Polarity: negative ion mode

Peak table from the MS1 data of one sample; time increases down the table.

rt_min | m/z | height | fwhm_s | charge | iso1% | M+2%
5.35 | 235.101 | 7.8e1 | 4 | - | - | -
5.35 | 440.173 | 1.5e1 | 4 | - | - | -
5.35 | 117.933 | 1.5e1 | 7 | - | - | -
5.35 | 877.256 | 1.4e1 | 3 | - | - | -
5.36 | 582.079 | 2.7e1 | 3 | - | - | -
5.36 | 823.333 | 2.0e1 | 4 | - | - | -
5.36 | 758.239 | 1.4e1 | 5 | - | - | -
5.37 | 680.165 | 1.3e1 | 4 | - | - | -
5.38 | 837.319 | 7.5e1 | 5 | 1 | 59 | -
5.38 | 517.148 | 9.1e0 | 5 | - | - | -
5.38 | 577.345 | 6.9e0 | 5 | - | - | -
5.39 | 731.071 | 1.8e1 | 3 | - | - | -
5.40 | 133.016 | 2.5e1 | 5 | - | - | -
5.40 | 704.265 | 8.1e0 | 5 | - | - | -
5.40 | 799.207 | 3.5e1 | 4 | - | - | -
5.40 | 835.305 | 7.6e0 | 4 | - | - | -
5.41 | 385.158 | 3.6e1 | 3 | - | - | -
5.41 | 179.111 | 2.6e1 | 4 | - | - | -
5.42 | 173.872 | 1.2e1 | 5 | - | - | -
5.44 | 708.115 | 3.7e1 | 4 | - | - | -
5.44 | 137.013 | 3.1e1 | 2 | - | - | -
5.44 | 853.031 | 1.5e1 | 4 | - | - | -
5.44 | 869.292 | 1.3e1 | 3 | - | - | -
5.44 | 680.129 | 1.2e1 | 5 | - | - | -
5.44 | 593.009 | 9.1e0 | 4 | - | - | -
5.45 | 693.093 | 5.4e1 | 4 | - | - | -
5.45 | 692.105 | 3.7e1 | 5 | - | - | -
5.45 | 573.169 | 2.9e1 | 2 | - | - | -
5.45 | 791.032 | 1.3e1 | 3 | - | - | -
5.45 | 277.072 | 9.1e0 | 4 | - | - | -
5.45 | 205.053 | 1.3e1 | 4 | - | - | -
5.45 | 611.125 | 1.0e1 | 5 | - | - | -
5.48 | 162.989 | 1.3e1 | 5 | - | - | -
5.48 | 112.987 | 9.1e0 | 5 | - | - | -
5.48 | 599.259 | 6.9e0 | 5 | - | - | -
5.51 | 115.923 | 2.2e1 | 19 | - | - | -
5.51 | 843.295 | 7.1e0 | 6 | - | - | -
5.51 | 206.978 | 2.1e1 | 12 | - | - | -
5.51 | 851.303 | 1.0e1 | 7 | - | - | -
5.51 | 519.317 | 7.1e0 | 6 | - | - | -
